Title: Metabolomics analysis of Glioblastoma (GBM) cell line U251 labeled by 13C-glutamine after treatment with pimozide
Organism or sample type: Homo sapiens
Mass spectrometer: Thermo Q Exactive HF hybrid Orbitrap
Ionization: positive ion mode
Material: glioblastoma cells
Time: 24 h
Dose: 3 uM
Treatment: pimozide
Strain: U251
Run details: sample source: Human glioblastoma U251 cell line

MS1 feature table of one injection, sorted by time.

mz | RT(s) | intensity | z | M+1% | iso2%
269.976 | 379 | 1.7e5 | - | - | -
189.123 | 379 | 3.2e5 | - | - | -
618.173 | 379 | 8.2e5 | - | - | -
613.156 | 379 | 5.0e5 | 1 | 30 | 16
150.077 | 380 | 7.6e5 | - | - | -
198.097 | 380 | 4.1e5 | - | - | -
134.060 | 380 | 1.1e6 | - | - | -
163.109 | 380 | 4.5e5 | - | - | -
146.092 | 380 | 3.9e5 | - | - | -
124.075 | 380 | 3.4e5 | - | - | -
176.037 | 380 | 3.2e5 | - | - | -
84.081 | 380 | 1.7e5 | - | - | -
194.048 | 380 | 1.3e6 | 1 | 6 | 4
180.087 | 380 | 8.3e5 | - | - | -
171.101 | 381 | 1.9e5 | - | - | -
172.133 | 381 | 1.9e5 | - | - | -
167.048 | 381 | 1.2e6 | - | - | -
282.279 | 381 | 4.2e5 | - | - | -
102.091 | 381 | 3.6e5 | - | - | -
623.189 | 381 | 2.6e5 | - | - | -
365.227 | 381 | 2.2e5 | - | - | -
298.148 | 381 | 2.2e5 | - | - | -
476.393 | 381 | 2.1e5 | - | - | -
131.081 | 381 | 6.4e5 | - | - | -
122.081 | 381 | 6.2e5 | - | - | -
165.065 | 381 | 4.5e5 | - | - | -
280.263 | 381 | 3.8e5 | - | - | -
203.052 | 381 | 3.7e5 | - | - | -
380.227 | 381 | 3.5e5 | - | - | -
638.338 | 381 | 2.8e5 | - | - | -
101.059 | 381 | 2.8e5 | - | - | -
251.125 | 381 | 2.5e5 | - | - | -
414.232 | 381 | 2.5e5 | - | - | -
148.096 | 381 | 2.4e5 | - | - | -
186.112 | 381 | 2.3e5 | - | - | -
233.062 | 381 | 2.0e5 | - | - | -
334.185 | 381 | 2.5e5 | - | - | -
60.056 | 381 | 2.0e5 | - | - | -
235.165 | 382 | 5.0e5 | - | - | -
119.083 | 382 | 4.1e5 | - | - | -
378.211 | 382 | 4.5e5 | - | - | -
205.118 | 382 | 2.9e5 | - | - | -
514.284 | 382 | 2.6e5 | - | - | -
466.263 | 382 | 2.1e5 | - | - | -
408.221 | 382 | 2.0e5 | - | - | -
381.223 | 382 | 1.9e5 | - | - | -
297.166 | 382 | 1.7e5 | - | - | -
440.247 | 382 | 4.6e5 | 1 | 22 | -
410.237 | 382 | 2.7e5 | - | - | -
396.221 | 382 | 2.3e5 | - | - | -
526.285 | 382 | 2.0e5 | - | - | -
498.289 | 382 | 1.8e5 | - | - | -
472.273 | 382 | 1.7e5 | - | - | -
452.248 | 382 | 3.6e5 | - | - | -
271.074 | 382 | 2.2e5 | - | - | -
377.227 | 382 | 1.9e5 | - | - | -
196.063 | 382 | 1.7e5 | - | - | -
184.073 | 382 | 1.4e6 | - | - | -
294.154 | 382 | 3.1e5 | - | - | -
424.253 | 382 | 2.8e5 | - | - | -
362.216 | 382 | 2.0e5 | - | - | -
366.211 | 382 | 4.9e5 | - | - | -
454.263 | 382 | 3.2e5 | 1 | 45 | -
162.050 | 382 | 3.0e5 | - | - | -
156.042 | 382 | 2.3e5 | - | - | -
398.237 | 382 | 2.3e5 | - | - | -
262.050 | 382 | 1.8e5 | - | - | -
348.200 | 383 | 3.6e5 | 1 | 13 | -
392.226 | 383 | 2.8e5 | - | - | -
436.252 | 383 | 2.5e5 | - | - | -
426.232 | 383 | 2.2e5 | - | - | -
455.187 | 383 | 2.1e5 | - | - | -
393.223 | 383 | 1.9e5 | - | - | -
510.289 | 383 | 1.9e5 | - | - | -
140.068 | 383 | 5.0e5 | - | - | -
339.175 | 383 | 1.7e5 | - | - | -
203.138 | 383 | 6.0e5 | - | - | -
74.078 | 383 | 9.1e5 | - | - | -
204.086 | 383 | 8.3e5 | 1 | 7 | -
222.097 | 383 | 4.2e5 | - | - | -
186.076 | 383 | 3.0e5 | - | - | -
156.101 | 383 | 2.5e5 | - | - | -
160.096 | 384 | 1.9e5 | - | - | -
337.159 | 384 | 4.5e5 | - | - | -
158.092 | 384 | 2.7e5 | - | - | -
342.176 | 384 | 2.2e5 | - | - | -
76.076 | 384 | 1.9e5 | - | - | -
150.077 | 385 | 3.0e5 | - | - | -
90.091 | 385 | 4.1e5 | - | - | -
244.079 | 385 | 2.5e5 | - | - | -
115.716 | 385 | 2.3e5 | - | - | -
478.263 | 385 | 2.2e5 | - | - | -
116.426 | 385 | 2.1e5 | - | - | -
524.269 | 385 | 1.8e5 | - | - | -
122.084 | 385 | 7.7e5 | - | - | -
71.068 | 385 | 7.4e5 | - | - | -
241.167 | 385 | 9.6e5 | - | - | -
438.232 | 385 | 4.8e5 | - | - | -
129.102 | 385 | 4.5e5 | - | - | -
422.237 | 385 | 3.9e5 | - | - | -
450.231 | 385 | 3.4e5 | - | - | -
443.248 | 385 | 2.5e5 | - | - | -
138.052 | 386 | 1.4e6 | - | - | -
154.026 | 386 | 9.3e5 | - | - | -
160.034 | 386 | 3.9e5 | - | - | -
260.053 | 386 | 3.5e5 | - | - | -
143.069 | 386 | 6.1e5 | - | - | -
72.072 | 386 | 4.1e5 | - | - | -
159.043 | 386 | 3.9e5 | - | - | -
256.081 | 386 | 3.2e5 | - | - | -
562.408 | 386 | 2.3e5 | - | - | -
117.068 | 386 | 1.3e6 | - | - | -
123.091 | 386 | 7.9e5 | - | - | -
174.123 | 386 | 7.8e5 | - | - | -
179.140 | 386 | 4.1e5 | - | - | -
146.165 | 386 | 3.6e5 | - | - | -
199.064 | 386 | 3.4e5 | - | - | -
376.195 | 386 | 3.3e5 | - | - | -
434.237 | 386 | 2.8e5 | - | - | -
512.268 | 386 | 2.6e5 | - | - | -
496.273 | 386 | 2.5e5 | - | - | -
164.128 | 386 | 4.2e5 | - | - | -
364.195 | 386 | 4.2e5 | - | - | -
234.144 | 386 | 2.1e5 | - | - | -
237.154 | 386 | 2.1e5 | - | - | -
161.037 | 387 | 4.2e5 | - | - | -
203.223 | 387 | 2.1e5 | - | - | -
111.080 | 387 | 1.9e5 | - | - | -
97.065 | 387 | 3.2e5 | - | - | -
278.159 | 387 | 2.1e5 | - | - | -
151.097 | 388 | 1.8e5 | - | - | -
282.278 | 388 | 2.5e5 | - | - | -
88.075 | 388 | 1.8e5 | - | - | -
69.045 | 388 | 5.4e5 | - | - | -
352.195 | 388 | 1.9e5 | - | - | -
190.071 | 388 | 5.5e5 | - | - | -
192.123 | 388 | 4.4e5 | - | - | -
122.080 | 388 | 1.9e5 | - | - | -
61.028 | 388 | 1.0e6 | - | - | -
144.102 | 388 | 3.6e5 | - | - | -
74.071 | 389 | 3.9e5 | - | - | -
309.591 | 389 | 2.3e5 | - | - | -
69.045 | 389 | 9.5e5 | - | - | -
115.063 | 389 | 1.9e5 | - | - | -
220.081 | 389 | 9.3e5 | 1 | 7 | -
172.119 | 389 | 5.3e5 | - | - | -
227.126 | 389 | 1.8e5 | - | - | -
261.144 | 389 | 9.4e5 | 1 | 14 | -
130.050 | 389 | 4.9e5 | - | - | -
497.059 | 389 | 1.8e5 | - | - | -
255.097 | 390 | 1.1e6 | - | - | -
174.033 | 390 | 5.0e5 | - | - | -
499.056 | 390 | 2.4e5 | - | - | -
141.065 | 390 | 4.7e5 | 1 | 7 | -
258.108 | 390 | 3.4e5 | - | - | -
60.057 | 391 | 5.6e5 | 1 | 2 | -
74.060 | 391 | 4.2e5 | 1 | 4 | -
714.065 | 392 | 2.7e5 | - | - | -
338.049 | 392 | 7.2e5 | - | - | -
719.054 | 392 | 6.3e5 | - | - | -
707.072 | 392 | 3.7e5 | - | - | -
336.052 | 392 | 3.7e5 | - | - | -
448.050 | 392 | 2.5e5 | - | - | -
721.052 | 392 | 2.1e5 | - | - | -
285.046 | 392 | 1.9e5 | - | - | -
340.046 | 393 | 6.1e5 | - | - | -
446.052 | 393 | 4.3e5 | - | - | -
444.056 | 393 | 3.5e5 | 1 | 25 | -
177.043 | 393 | 2.5e5 | - | - | -
342.043 | 393 | 2.5e5 | - | - | -
179.040 | 393 | 2.4e5 | - | - | -
501.053 | 393 | 1.7e5 | - | - | -
712.065 | 393 | 2.4e5 | - | - | -
298.114 | 393 | 1.8e5 | - | - | -
161.092 | 393 | 4.5e5 | - | - | -
228.099 | 394 | 7.0e5 | 1 | 7 | -
176.055 | 394 | 3.1e5 | 1 | 6 | -
246.090 | 394 | 1.1e6 | 1 | 10 | 8
142.050 | 394 | 5.5e5 | 1 | 4 | -
124.039 | 394 | 2.1e5 | - | - | -
216.097 | 394 | 8.9e5 | 1 | 8 | -
155.072 | 394 | 6.4e5 | 2 | 15 | -
262.128 | 394 | 4.3e5 | 1 | 15 | -
145.097 | 394 | 2.9e5 | - | - | -
198.123 | 394 | 2.1e5 | - | - | -
734.992 | 394 | 1.8e5 | - | - | -
572.988 | 394 | 1.8e5 | - | - | -
116.081 | 394 | 4.2e5 | - | - | -
99.055 | 394 | 1.9e5 | - | - | -
140.081 | 394 | 4.5e5 | - | - | -
139.098 | 394 | 2.7e5 | - | - | -
60.056 | 394 | 2.7e5 | - | - | -
163.097 | 394 | 2.1e5 | - | - | -
596.913 | 395 | 2.0e5 | - | - | -
60.044 | 395 | 1.2e6 | - | - | -
138.938 | 395 | 2.2e5 | - | - | -
340.684 | 395 | 8.3e5 | - | - | -
133.059 | 395 | 5.6e5 | - | - | -
124.922 | 395 | 5.0e5 | - | - | -
488.549 | 395 | 3.8e5 | - | - | -
